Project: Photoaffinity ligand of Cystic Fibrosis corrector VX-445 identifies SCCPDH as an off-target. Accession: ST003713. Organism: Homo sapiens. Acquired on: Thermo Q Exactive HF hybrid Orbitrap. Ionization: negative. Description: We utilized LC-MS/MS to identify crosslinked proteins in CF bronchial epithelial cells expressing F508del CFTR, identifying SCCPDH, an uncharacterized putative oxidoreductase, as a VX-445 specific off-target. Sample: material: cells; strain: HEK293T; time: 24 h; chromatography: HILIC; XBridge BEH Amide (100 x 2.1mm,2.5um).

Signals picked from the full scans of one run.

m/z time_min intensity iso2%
116.928 11.61 1.0e5 -
109.040 11.62 3.5e4 -
89.024 11.64 2.3e5 -
78.959 11.64 1.8e5 -
112.985 11.64 1.8e5 -
134.047 11.64 5.5e4 -
116.928 11.66 1.0e5 -
134.047 11.66 5.3e4 -
104.025 11.66 4.2e4 -
372.463 11.66 2.4e4 -
90.010 11.68 5.3e4 -
112.985 11.69 1.8e5 -
134.047 11.70 5.6e4 -
116.928 11.72 1.0e5 -
191.019 11.73 1.2e5 -
146.961 11.73 8.5e4 -
106.041 11.73 6.5e4 -
107.025 11.73 4.6e4 -
95.025 11.75 3.2e4 -
90.010 11.77 5.8e4 -
91.030 11.77 3.2e4 -
89.024 11.81 2.3e5 -
121.040 11.81 3.0e4 -
134.046 11.81 6.2e4 -
132.867 11.81 5.6e4 -
104.025 11.83 3.9e4 -
191.019 11.84 1.5e5 -
116.928 11.84 1.0e5 -
158.978 11.84 4.9e4 -
683.270 11.86 2.5e4 -
338.989 11.86 1.4e5 2
109.040 11.89 3.6e4 -
190.928 11.91 5.0e4 -
107.025 11.95 4.9e4 -
116.928 11.96 1.1e5 -
106.041 11.96 5.6e4 -
190.928 11.96 4.8e4 -
90.010 11.97 6.0e4 -
134.047 11.97 5.9e4 -
91.030 11.97 2.8e4 -
146.961 11.99 6.8e4 -
116.928 12.01 1.0e5 -
190.928 12.02 4.9e4 -
78.959 12.03 1.7e5 -
89.024 12.04 2.4e5 -
191.019 12.04 1.7e5 -
146.965 12.05 2.3e4 -
116.928 12.06 1.1e5 -
107.025 12.06 4.9e4 -
112.985 12.06 1.9e5 -
191.019 12.10 1.7e5 -
95.025 12.10 3.3e4 -
106.041 12.12 7.5e4 -
134.047 12.13 6.4e4 -
90.010 12.13 6.1e4 -
107.025 12.13 5.0e4 -
116.928 12.14 1.1e5 -
158.978 12.15 4.3e4 -
91.030 12.15 3.1e4 -
191.019 12.16 1.8e5 -
146.961 12.16 5.7e4 -
91.030 12.16 2.9e4 -
78.959 12.18 1.7e5 -
112.985 12.19 1.9e5 -
134.047 12.19 5.9e4 -
116.928 12.20 1.1e5 -
191.020 12.21 1.7e5 -
164.957 12.21 3.1e4 -
91.030 12.22 2.8e4 -
134.047 12.22 5.6e4 -
106.041 12.25 6.2e4 -
104.025 12.25 4.3e4 -
90.010 12.26 5.7e4 -
106.041 12.27 4.8e4 -
91.030 12.27 3.0e4 -
90.010 12.29 5.6e4 -
112.985 12.30 2.0e5 -
158.978 12.30 4.3e4 -
116.928 12.31 9.8e4 -
146.961 12.32 5.5e4 -
191.019 12.32 1.9e5 -
112.985 12.35 2.0e5 -
106.041 12.37 6.7e4 -
107.025 12.39 5.1e4 -
191.019 12.40 2.1e5 -
132.867 12.40 7.3e4 -
194.946 12.40 2.7e4 -
89.024 12.40 2.3e5 -
78.959 12.40 1.6e5 -
116.928 12.40 9.6e4 -
90.010 12.40 5.8e4 -
78.959 12.43 1.6e5 -
116.928 12.44 9.0e4 -
134.047 12.45 6.5e4 -
90.010 12.45 5.6e4 -
91.030 12.47 3.0e4 -
106.041 12.49 5.3e4 -
112.985 12.49 2.0e5 -
116.928 12.49 1.0e5 -
90.010 12.49 6.1e4 -
216.928 12.49 2.6e4 -
190.928 12.50 6.3e4 -
78.959 12.51 1.6e5 -
134.047 12.51 6.3e4 -
106.041 12.52 5.8e4 -
116.928 12.52 9.1e4 -
191.019 12.54 2.2e5 -
116.025 12.54 2.5e4 -
107.025 12.55 5.2e4 -
190.928 12.57 6.7e4 -
89.024 12.58 2.2e5 -
109.040 12.58 3.8e4 -
78.959 12.59 1.6e5 -
134.047 12.59 6.2e4 -
90.010 12.60 5.6e4 -
132.867 12.62 7.8e4 -
107.025 12.62 5.0e4 -
116.928 12.62 1.0e5 -
112.985 12.64 2.0e5 -
90.010 12.65 5.9e4 -
134.047 12.66 6.5e4 -
116.928 12.67 9.5e4 -
190.928 12.69 7.7e4 -
132.867 12.69 6.4e4 -
134.047 12.70 6.5e4 -
91.030 12.73 3.0e4 -
90.010 12.74 5.6e4 -
106.041 12.75 7.8e4 -
134.047 12.75 6.3e4 -
95.025 12.75 3.5e4 -
191.019 12.76 2.3e5 -
112.985 12.76 2.0e5 -
109.040 12.76 4.0e4 -
91.030 12.77 2.9e4 -
191.020 12.77 2.1e5 -
78.959 12.77 1.7e5 -
116.928 12.79 9.8e4 -
190.928 12.80 7.0e4 -
132.867 12.81 7.5e4 -
90.010 12.81 5.5e4 -
104.025 12.82 4.3e4 -
191.019 12.83 2.3e5 -
89.024 12.83 2.1e5 -
190.928 12.84 7.3e4 -
78.959 12.84 1.6e5 -
191.019 12.85 2.4e5 -
90.010 12.85 5.4e4 -
191.019 12.90 2.3e5 -
132.867 12.90 8.0e4 -
91.030 12.90 3.0e4 -
89.024 12.91 2.2e5 -
116.928 12.91 1.0e5 -
91.030 12.91 2.8e4 -
95.025 12.93 3.3e4 -
134.047 12.94 6.7e4 -
90.010 12.94 6.2e4 -
109.040 12.95 3.7e4 -
158.978 12.95 3.4e4 -
112.985 12.96 2.1e5 -
121.040 12.96 3.3e4 -
190.928 12.97 7.2e4 -
89.024 12.98 2.1e5 -
112.985 12.98 2.0e5 -
132.867 12.98 8.2e4 -
107.025 12.98 5.1e4 -
104.025 12.98 4.0e4 -
576.912 12.99 3.4e4 -
191.019 13.00 2.4e5 -
116.928 13.00 9.2e4 -
134.047 13.01 6.3e4 -
78.959 13.01 1.5e5 -
78.959 13.03 1.4e5 -
116.025 13.03 2.6e4 -
89.024 13.04 2.1e5 -
112.985 13.04 1.9e5 -
116.928 13.04 8.8e4 -
112.985 13.07 1.9e5 -
604.907 13.08 5.0e4 -
146.938 13.09 5.4e4 -
89.024 13.09 2.1e5 -
78.959 13.09 1.5e5 -
90.010 13.09 6.2e4 -
107.025 13.10 5.2e4 -
116.928 13.11 9.5e4 -
109.040 13.13 4.0e4 -
112.985 13.15 2.0e5 -
90.010 13.15 5.8e4 -
132.867 13.16 7.8e4 -
558.901 13.16 2.8e4 -
190.928 13.17 7.2e4 -
134.047 13.17 7.2e4 -
112.985 13.18 2.0e5 -
78.959 13.18 1.5e5 -
116.928 13.18 9.6e4 -
112.985 13.20 1.9e5 -
104.025 13.22 4.3e4 -
116.928 13.23 9.1e4 -
190.928 13.25 7.4e4 -
90.010 13.25 6.0e4 -
146.938 13.26 4.9e4 -
146.961 13.26 3.7e4 -
146.965 13.26 2.8e4 -
78.959 13.27 1.6e5 -
116.928 13.31 8.6e4 -
95.025 13.31 3.7e4 -
134.047 13.32 6.7e4 -
146.961 13.32 3.4e4 -
78.959 13.33 1.5e5 -
191.020 13.34 2.4e5 -
90.010 13.34 5.5e4 -
106.041 13.35 6.0e4 -
132.867 13.35 7.2e4 -
109.040 13.35 3.9e4 -
90.010 13.37 5.9e4 -
107.025 13.37 5.3e4 -
104.025 13.39 4.5e4 -
78.959 13.40 1.4e5 -
112.985 13.40 2.1e5 -
190.928 13.42 6.9e4 -
121.040 13.42 3.3e4 -
90.010 13.42 5.8e4 -
112.985 13.43 2.0e5 -
111.008 13.44 2.3e4 -
107.025 13.46 5.3e4 -
78.959 13.46 1.5e5 -
90.010 13.46 5.8e4 -
112.985 13.47 2.1e5 -
146.938 13.47 4.7e4 -
116.928 13.50 9.7e4 -
90.010 13.51 6.0e4 -
106.041 13.53 6.1e4 -
112.985 13.54 2.0e5 -
116.928 13.54 9.3e4 -
111.008 13.56 2.4e4 -
91.030 13.56 3.4e4 -
92.996 13.56 2.5e4 -
78.959 13.57 1.4e5 -
146.938 13.57 4.6e4 -
106.041 13.57 6.6e4 -
78.959 13.58 1.4e5 -
116.928 13.59 9.6e4 -
90.010 13.61 5.8e4 -
116.928 13.63 8.8e4 -
132.867 13.64 6.6e4 -
78.959 13.64 1.4e5 -
146.961 13.65 3.5e4 -
89.024 13.67 2.3e5 -
134.047 13.67 7.6e4 -
90.010 13.67 6.2e4 -
107.025 13.67 5.2e4 -
106.041 13.69 7.7e4 -
83.025 13.69 2.6e4 -
107.025 13.69 5.0e4 -
78.959 13.70 1.4e5 -
116.928 13.73 9.3e4 -
112.985 13.74 2.1e5 -
78.959 13.74 1.4e5 -
116.928 13.74 9.5e4 -
134.046 13.74 7.0e4 -
190.928 13.74 6.6e4 -
109.040 13.75 4.1e4 -
112.985 13.77 2.0e5 -
190.928 13.78 6.4e4 -
112.985 13.79 2.1e5 -
134.047 13.79 7.1e4 -
95.025 13.79 3.5e4 -
104.025 13.81 4.3e4 -
90.010 13.81 6.0e4 -
89.024 13.82 2.1e5 -
116.928 13.82 9.3e4 -
191.019 13.82 2.4e5 -
91.030 13.83 3.3e4 -
132.867 13.83 6.9e4 -
112.985 13.83 2.0e5 -
190.928 13.84 6.6e4 -
134.047 13.87 7.3e4 -
107.025 13.87 5.6e4 -
109.040 13.87 4.4e4 -
95.025 13.87 3.6e4 -
116.025 13.87 2.7e4 -
121.040 13.87 3.5e4 -
116.928 13.89 9.7e4 -
107.025 13.89 5.7e4 -
146.938 13.89 4.8e4 -
104.025 13.91 4.2e4 -
112.985 13.92 2.0e5 -
93.009 13.92 2.8e4 -
116.928 13.92 8.9e4 -
112.985 13.94 2.0e5 -
91.030 13.94 3.1e4 -
89.024 13.95 2.1e5 -
191.019 13.95 2.4e5 -
132.867 13.96 6.7e4 -
190.928 13.96 6.6e4 -
90.010 13.96 6.4e4 -
116.928 13.97 9.1e4 -
132.867 13.98 6.2e4 -
134.047 14.00 7.5e4 -
104.025 14.01 4.4e4 -
132.867 14.03 6.7e4 -
107.025 14.04 5.3e4 -
90.010 14.05 6.0e4 -
109.040 14.06 4.2e4 -
107.025 14.07 5.3e4 -
106.041 14.08 1.0e5 -
90.010 14.08 5.6e4 -
121.040 14.08 3.5e4 -
89.024 14.08 2.2e5 -
112.985 14.09 2.1e5 -
104.025 14.09 4.2e4 -
95.025 14.12 3.7e4 -
91.030 14.12 3.2e4 -
116.928 14.12 9.8e4 -
146.965 14.12 3.4e4 -
146.961 14.12 3.3e4 -
190.928 14.16 6.7e4 -
109.040 14.16 4.2e4 -
116.928 14.18 1.0e5 -
164.957 14.18 3.3e4 -
191.019 14.19 2.4e5 -
90.010 14.19 5.9e4 -
109.040 14.20 4.4e4 -
104.025 14.20 4.3e4 -
78.959 14.20 1.3e5 -
132.867 14.20 6.6e4 -
191.019 14.21 2.3e5 -
134.047 14.21 7.6e4 -
90.010 14.21 5.9e4 -
94.005 14.22 2.8e4 -
78.959 14.22 1.3e5 -
191.019 14.23 2.3e5 -
107.025 14.23 5.5e4 -
112.985 14.26 2.0e5 -
190.928 14.26 6.8e4 -
90.010 14.26 5.7e4 -
91.030 14.26 3.3e4 -
106.041 14.27 8.9e4 -
107.025 14.27 5.6e4 -
112.985 14.29 2.1e5 -
132.867 14.29 6.5e4 -
191.019 14.29 2.3e5 -
132.867 14.30 5.9e4 -
158.978 14.31 3.1e4 -
132.867 14.34 6.4e4 -
191.019 14.34 2.2e5 -
107.025 14.35 5.4e4 -
146.965 14.35 3.6e4 -
78.959 14.36 1.3e5 -
132.867 14.36 6.9e4 -
116.928 14.38 9.8e4 -
104.025 14.38 4.5e4 -
83.025 14.39 3.0e4 -
146.961 14.39 3.1e4 -
90.010 14.40 6.3e4 -
109.040 14.40 4.6e4 -
89.024 14.41 2.2e5 -
112.985 14.41 2.2e5 -
134.047 14.41 7.2e4 -
107.025 14.41 5.2e4 -
132.867 14.42 7.0e4 -
107.025 14.43 5.2e4 -
116.928 14.44 9.4e4 -
134.046 14.45 6.0e4 -
191.019 14.46 2.2e5 -
106.041 14.46 7.8e4 -
146.961 14.47 2.9e4 -
91.030 14.48 3.0e4 -
207.931 14.48 2.7e4 -
134.047 14.49 7.6e4 -
132.867 14.49 7.1e4 -
146.938 14.49 4.9e4 -
95.025 14.49 3.8e4 -
109.040 14.49 4.5e4 -
146.965 14.50 3.8e4 -
106.041 14.51 9.3e4 -
107.025 14.51 5.4e4 -
91.030 14.52 3.1e4 -
116.928 14.52 9.4e4 -
190.928 14.53 7.1e4 -
132.867 14.53 6.5e4 -
90.010 14.53 6.4e4 -
121.040 14.54 3.6e4 -
191.019 14.56 2.1e5 -
190.928 14.57 7.0e4 -
107.025 14.57 5.6e4 -
109.040 14.57 4.2e4 -
91.030 14.57 3.5e4 -
134.047 14.58 6.7e4 -
190.928 14.60 6.5e4 -
106.041 14.61 8.6e4 -
116.928 14.61 9.3e4 -
90.010 14.61 6.1e4 -
191.019 14.63 2.0e5 -
78.959 14.64 1.3e5 -
78.959 14.65 1.2e5 -
104.025 14.65 4.3e4 -
146.961 14.65 3.0e4 -
191.019 14.65 2.1e5 -
107.025 14.65 5.8e4 -
190.928 14.66 7.4e4 -
